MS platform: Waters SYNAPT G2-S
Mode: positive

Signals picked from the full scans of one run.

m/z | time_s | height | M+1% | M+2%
384.848 | 603 | 2.6e2 | - | -
239.090 | 608 | 5.4e2 | - | -
178.134 | 608 | 5.0e2 | - | -
274.171 | 608 | 4.3e2 | - | -
401.142 | 608 | 3.8e2 | - | -
333.335 | 608 | 3.4e2 | - | -
352.898 | 608 | 3.3e2 | - | -
192.139 | 608 | 3.0e2 | - | -
421.233 | 608 | 3.0e2 | - | -
192.114 | 608 | 2.7e2 | - | -
172.153 | 608 | 2.4e2 | - | -
262.113 | 608 | 2.2e2 | - | -
195.112 | 608 | 2.1e2 | - | -
138.092 | 608 | 1.7e2 | - | -
215.126 | 612 | 2.5e3 | - | -
284.295 | 612 | 1.1e3 | - | -
271.152 | 612 | 6.9e2 | - | -
449.200 | 612 | 6.5e2 | - | -
637.247 | 612 | 4.5e2 | - | -
191.129 | 612 | 3.9e2 | - | -
174.103 | 612 | 3.3e2 | - | -
260.896 | 612 | 3.1e2 | - | -
222.851 | 612 | 2.9e2 | - | -
304.300 | 612 | 2.8e2 | - | -
113.072 | 612 | 2.6e2 | - | -
258.140 | 612 | 2.3e2 | - | -
126.086 | 612 | 2.0e2 | - | -
273.095 | 615 | 2.2e3 | 19 | -
361.147 | 615 | 1.6e3 | - | -
123.092 | 615 | 1.5e3 | - | -
163.099 | 615 | 8.0e2 | - | -
347.131 | 615 | 4.8e2 | - | -
284.824 | 615 | 4.7e2 | - | -
277.105 | 615 | 3.9e2 | - | -
164.082 | 615 | 3.4e2 | - | -
178.098 | 615 | 3.3e2 | - | -
165.048 | 615 | 2.7e2 | - | -
653.289 | 615 | 2.5e2 | - | -
124.076 | 615 | 2.4e2 | - | -
182.058 | 615 | 2.1e2 | - | -
182.129 | 615 | 2.0e2 | - | -
495.338 | 620 | 1.6e3 | - | -
383.313 | 620 | 1.1e3 | - | -
109.077 | 620 | 8.2e2 | - | -
247.167 | 620 | 5.5e2 | - | -
305.160 | 620 | 4.1e2 | - | -
333.155 | 620 | 3.4e2 | - | -
234.895 | 620 | 3.3e2 | - | -
208.112 | 620 | 3.0e2 | - | -
166.108 | 620 | 2.9e2 | - | -
566.888 | 620 | 2.9e2 | - | -
595.238 | 620 | 2.6e2 | - | -
397.292 | 620 | 2.6e2 | - | -
201.074 | 623 | 1.2e3 | - | -
187.095 | 623 | 5.4e2 | - | -
193.133 | 623 | 4.3e2 | - | -
217.132 | 623 | 2.2e2 | - | -
174.128 | 628 | 9.9e2 | - | -
666.827 | 628 | 4.2e2 | - | -
166.134 | 628 | 3.8e2 | - | -
317.050 | 628 | 3.2e2 | - | -
244.926 | 628 | 3.1e2 | - | -
156.080 | 628 | 2.8e2 | - | -
182.190 | 628 | 2.7e2 | - | -
611.192 | 628 | 2.1e2 | - | -
191.029 | 628 | 1.6e2 | - | -
377.121 | 631 | 1.0e3 | - | -
530.845 | 631 | 7.9e2 | - | -
174.083 | 631 | 5.5e2 | - | -
255.120 | 631 | 4.2e2 | - | -
250.868 | 631 | 3.7e2 | - | -
269.136 | 631 | 2.8e2 | - | -
287.147 | 631 | 2.8e2 | - | -
179.130 | 631 | 2.4e2 | - | -
155.119 | 631 | 2.3e2 | - | -
229.069 | 636 | 5.7e2 | - | -
355.284 | 636 | 4.5e2 | - | -
750.782 | 636 | 4.2e2 | - | -
593.221 | 636 | 3.6e2 | - | -
493.224 | 636 | 3.5e2 | - | -
313.162 | 636 | 3.3e2 | - | -
181.109 | 636 | 2.6e2 | - | -
126.092 | 636 | 2.5e2 | - | -
400.819 | 636 | 2.3e2 | - | -
205.144 | 636 | 2.3e2 | - | -
159.094 | 636 | 1.9e2 | - | -
353.096 | 636 | 1.9e2 | - | -
137.108 | 639 | 1.0e3 | - | -
158.097 | 639 | 9.0e2 | - | -
284.823 | 639 | 3.8e2 | - | -
766.763 | 639 | 3.0e2 | - | -
166.951 | 639 | 1.6e2 | - | -
421.147 | 643 | 8.3e2 | - | -
301.162 | 643 | 7.7e2 | - | -
557.101 | 643 | 5.1e2 | - | -
231.121 | 643 | 5.0e2 | - | -
259.116 | 643 | 3.9e2 | - | -
127.087 | 643 | 3.5e2 | - | -
235.131 | 643 | 2.5e2 | - | -
505.171 | 643 | 2.4e2 | - | -
